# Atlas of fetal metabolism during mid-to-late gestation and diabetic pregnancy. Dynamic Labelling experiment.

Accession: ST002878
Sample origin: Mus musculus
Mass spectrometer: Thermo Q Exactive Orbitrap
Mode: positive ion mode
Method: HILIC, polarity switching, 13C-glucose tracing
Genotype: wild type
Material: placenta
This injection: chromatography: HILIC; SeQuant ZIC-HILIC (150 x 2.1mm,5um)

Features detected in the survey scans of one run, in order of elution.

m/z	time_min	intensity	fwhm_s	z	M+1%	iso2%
388.2523	26.19	4.0e3	207	-	-	-
102.0914	26.25	2.8e4	116	-	-	-
593.8042	26.25	4.1e3	140	-	-	-
157.0851	26.25	3.7e3	44	-	-	-
171.1005	26.25	2.9e3	27	-	-	-
126.0659	26.25	2.8e3	27	-	-	-
91.0545	26.31	2.5e4	34	-	-	-
314.1779	26.31	3.5e3	41	-	-	-
101.0711	26.37	3.4e3	51	-	-	-
244.1321	26.37	2.9e3	20	-	-	-
438.3765	26.37	2.9e3	17	-	-	-
678.7800	26.42	7.0e3	20	-	-	-
129.0908	26.42	4.2e3	86	-	-	-
283.1018	26.42	3.7e3	244	-	-	-
215.1635	26.42	3.4e3	71	-	-	-
195.1372	26.42	3.3e3	41	-	-	-
427.0034	26.48	3.7e3	62	-	-	-
181.0965	26.48	3.5e3	48	-	-	-
150.1118	26.48	3.4e3	52	-	-	-
156.1377	26.53	3.7e3	72	-	-	-
182.0839	26.53	3.2e3	55	-	-	-
213.0355	26.53	3.2e3	27	-	-	-
121.0280	26.53	3.0e3	62	-	-	-
126.0550	26.53	3.0e3	27	-	-	-
188.0265	26.53	2.9e3	24	-	-	-
91.0545	26.59	2.2e4	17	-	-	-
202.2158	26.59	9.3e3	27	-	-	-
802.7797	26.59	4.7e3	55	-	-	-
212.0862	26.59	4.4e3	58	-	-	-
129.0519	26.59	4.4e3	165	-	-	-
541.3974	26.59	3.1e3	20	-	-	-
90.0916	26.65	3.8e4	24	-	-	-
771.7812	26.65	5.8e3	120	-	-	-
446.4244	26.65	3.9e3	37	-	-	-
274.8893	26.65	3.8e3	44	-	-	-
509.8479	26.65	3.5e3	31	-	-	-
88.0218	26.65	3.3e3	41	-	-	-
314.3041	26.65	2.7e3	48	-	-	-
888.7359	26.70	4.7e3	75	-	-	-
261.1584	26.70	3.6e3	85	-	-	-
396.8468	26.70	3.5e3	186	-	-	-
253.9227	26.70	2.7e3	24	-	-	-
128.9639	26.76	8.7e3	96	-	-	-
186.9115	26.76	2.9e3	45	-	-	-
112.1080	26.82	3.1e4	31	-	-	-
866.7244	26.82	5.8e3	58	-	-	-
304.2987	26.82	5.2e3	27	-	-	-
552.3880	26.82	4.3e3	27	-	-	-
539.8445	26.82	3.5e3	31	-	-	-
128.9668	26.88	5.7e3	41	-	-	-
833.7810	26.88	4.2e3	31	-	-	-
213.1840	26.88	3.6e3	116	-	-	-
234.1329	26.93	3.2e3	92	-	-	-
171.1003	26.93	3.1e3	48	-	-	-
404.8850	26.93	2.6e3	17	-	-	-
238.1790	26.99	3.6e3	116	-	-	-
96.0807	26.99	3.4e3	106	-	-	-
223.1684	26.99	3.3e3	41	-	-	-
526.4287	26.99	2.9e3	31	-	-	-
291.1693	26.99	2.5e3	27	-	-	-
91.0545	27.05	2.7e4	65	-	-	-
112.0757	27.05	7.1e3	14	-	-	-
128.9319	27.05	6.4e3	99	-	-	-
234.9011	27.05	4.5e3	68	-	-	-
466.8547	27.05	4.2e3	171	-	-	-
128.9920	27.05	3.7e3	41	-	-	-
531.8295	27.05	3.7e3	20	-	-	-
118.0682	27.05	3.6e3	58	-	-	-
279.0997	27.05	3.4e3	24	-	-	-
542.3184	27.05	3.0e3	44	-	-	-
286.2729	27.05	2.6e3	31	-	-	-
990.7543	27.10	4.4e3	151	-	-	-
795.7359	27.10	4.1e3	58	-	-	-
112.1007	27.16	3.8e3	20	-	-	-
90.0916	27.22	3.8e4	37	-	-	-
144.1380	27.22	3.9e3	31	-	-	-
141.1020	27.22	3.1e3	68	-	-	-
272.2572	27.22	3.0e3	54	-	-	-
150.1118	27.22	3.0e3	17	-	-	-
112.1078	27.28	2.9e4	31	-	-	-
855.7633	27.28	5.4e3	78	-	-	-
897.7533	27.28	3.5e3	41	-	-	-
130.1586	27.33	7.0e4	113	-	-	-
214.0985	27.33	9.2e3	99	-	-	-
99.0805	27.33	2.7e3	34	-	-	-
128.9367	27.39	1.2e4	24	-	-	-
174.1846	27.39	2.9e3	37	-	-	-
91.2357	27.50	4.7e3	37	-	-	-
707.8086	27.50	4.0e3	44	-	-	-
181.0965	27.50	2.4e3	24	-	-	-
112.0757	27.56	8.1e3	27	-	-	-
244.1323	27.67	3.9e3	27	-	-	-
